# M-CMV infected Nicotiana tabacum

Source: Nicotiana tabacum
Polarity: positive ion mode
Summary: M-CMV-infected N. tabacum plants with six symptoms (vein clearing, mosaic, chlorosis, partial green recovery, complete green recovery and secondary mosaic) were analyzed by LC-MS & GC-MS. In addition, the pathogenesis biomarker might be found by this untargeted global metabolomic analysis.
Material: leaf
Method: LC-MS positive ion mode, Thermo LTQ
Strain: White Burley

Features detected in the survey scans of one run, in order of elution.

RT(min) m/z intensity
6.12 624.5 1.0e4
6.12 481.7 8.9e3
6.12 185.1 3.6e4
6.12 433.5 2.9e4
6.12 297.3 2.3e4
6.12 874.5 2.1e4
6.12 895.8 1.5e4
6.12 153.2 1.5e4
6.12 875.9 1.5e4
6.12 860.8 1.3e4
6.12 499.9 1.2e4
6.12 428.4 1.1e4
6.12 646.0 9.2e3
6.13 835.6 2.1e4
6.13 904.2 2.0e4
6.13 440.4 1.7e4
6.13 439.2 1.3e4
6.13 347.5 7.5e3
6.14 695.0 2.0e4
6.14 864.5 1.8e4
6.14 780.2 1.4e4
6.14 816.9 1.3e4
6.14 772.1 1.3e4
6.14 482.3 1.3e4
6.14 984.2 1.2e4
6.14 932.6 1.0e4
6.14 996.2 9.4e3
6.14 332.3 9.0e3
6.14 869.0 7.6e3
6.14 323.2 8.3e3
6.14 777.4 8.0e3
6.15 917.8 2.0e4
6.15 818.0 2.0e4
6.15 848.6 1.6e4
6.15 792.7 1.5e4
6.15 949.9 1.3e4
6.15 934.7 1.2e4
6.15 959.0 9.9e3
6.15 923.1 9.5e3
6.15 235.2 8.6e3
6.15 860.0 8.5e3
6.15 847.6 8.4e3
6.16 592.9 2.1e4
6.16 648.4 1.7e4
6.16 741.9 1.6e4
6.16 911.3 1.4e4
6.16 754.7 1.2e4
6.16 930.6 9.8e3
6.16 193.0 9.6e3
6.16 295.4 8.3e3
6.16 537.3 8.0e3
6.16 568.7 2.1e4
6.16 721.7 1.4e4
6.16 892.5 1.3e4
6.16 894.7 1.2e4
6.16 551.6 1.2e4
6.16 313.5 1.2e4
6.16 954.8 1.1e4
6.16 929.9 1.1e4
6.17 908.3 4.3e4
6.17 987.9 4.2e4
6.17 904.7 2.5e4
6.17 654.4 1.7e4
6.17 606.7 1.6e4
6.17 587.4 1.5e4
6.17 865.9 1.5e4
6.17 793.9 1.5e4
6.17 916.8 1.2e4
6.17 845.7 1.1e4
6.17 781.7 9.3e3
6.17 371.4 7.8e3
6.18 633.8 3.8e4
6.18 698.4 2.6e4
6.18 836.7 1.7e4
6.18 918.7 1.5e4
6.18 997.3 1.3e4
6.18 912.4 1.3e4
6.18 653.6 1.2e4
6.18 732.7 1.1e4
6.18 848.1 1.1e4
6.18 337.6 1.1e4
6.18 970.6 1.1e4
6.18 310.4 9.1e3
6.18 290.2 8.7e3
6.18 651.8 7.8e3
6.18 578.0 7.8e3
6.19 909.7 2.9e4
6.19 980.2 2.6e4
6.19 943.9 1.7e4
6.19 720.8 1.7e4
6.19 575.8 1.7e4
6.19 871.1 9.4e3
6.19 722.2 8.5e3
6.19 710.7 7.9e3
6.20 812.6 2.7e4
6.20 593.8 2.1e4
6.20 877.9 1.6e4
6.20 832.6 1.5e4
6.20 902.9 1.5e4
6.20 986.1 1.2e4
6.20 360.3 8.6e3
6.20 444.4 8.5e3
6.20 882.3 3.9e4
6.21 683.6 1.9e4
6.21 990.8 1.3e4
6.21 852.8 1.1e4
6.21 899.9 9.7e3
6.21 875.8 9.6e3
6.21 757.9 9.5e3
6.21 668.6 7.5e3
6.22 910.1 3.0e4
6.22 631.8 2.5e4
6.22 879.8 2.3e4
6.22 981.3 2.2e4
6.22 761.9 2.1e4
6.22 903.9 1.9e4
6.22 608.9 1.7e4
6.22 915.9 1.4e4
6.22 854.9 1.3e4
6.22 756.6 1.3e4
6.22 101.4 1.2e4
6.22 867.4 1.2e4
6.22 734.8 1.2e4
6.22 936.7 1.1e4
6.22 778.9 9.5e3
6.22 953.3 8.9e3
6.22 714.1 8.6e3
6.22 316.3 7.4e3
6.22 905.7 3.9e4
6.22 784.6 3.5e4
6.22 599.7 3.1e4
6.22 600.6 2.8e4
6.22 864.7 2.4e4
6.22 397.5 2.3e4
6.22 911.8 2.2e4
6.22 762.6 2.0e4
6.22 740.5 2.0e4
6.22 810.7 2.0e4
6.22 624.5 1.8e4
6.22 839.8 1.7e4
6.22 976.4 1.7e4
6.22 815.8 1.7e4
6.22 922.7 1.6e4
6.22 684.5 1.6e4
6.22 923.7 1.6e4
6.22 728.5 1.5e4
6.22 847.6 1.5e4
6.22 891.9 1.4e4
6.22 918.9 1.4e4
6.22 919.7 1.4e4
6.22 823.8 1.3e4
6.22 750.7 1.3e4
6.22 830.3 1.3e4
6.22 324.5 1.2e4
6.22 536.3 1.2e4
6.22 842.7 1.2e4
6.22 652.5 1.1e4
6.22 431.5 1.1e4
6.22 858.6 1.1e4
6.22 894.4 1.1e4
6.22 630.6 1.1e4
6.22 999.0 1.1e4
6.22 978.8 1.0e4
6.22 658.6 1.0e4
6.22 602.7 9.3e3
6.22 346.4 8.8e3
6.22 942.7 8.6e3
6.22 831.7 8.1e3
6.22 311.3 7.5e3
6.23 834.5 2.8e4
6.23 179.5 1.7e4
6.23 766.4 1.6e4
6.23 795.6 1.3e4
6.23 661.8 8.3e3
6.23 996.5 7.7e3
6.24 878.8 2.2e4
6.24 429.5 2.0e4
6.24 192.3 1.6e4
6.24 849.6 1.3e4
6.24 902.5 1.3e4
6.24 866.6 1.3e4
6.24 733.8 9.4e3
6.24 974.7 9.0e3
6.24 828.6 8.1e3
6.24 829.9 7.8e3
6.24 747.8 4.5e4
6.24 980.8 1.8e4
6.24 862.5 1.6e4
6.24 924.4 1.2e4
6.24 790.9 1.1e4
6.24 714.8 1.0e4
6.24 973.7 9.1e3
6.24 991.8 9.0e3
6.24 567.2 8.4e3
6.24 972.3 7.8e3
6.25 800.6 4.0e4
6.25 740.7 1.4e4
6.25 924.8 1.3e4
6.25 855.7 1.3e4
6.25 935.7 1.1e4
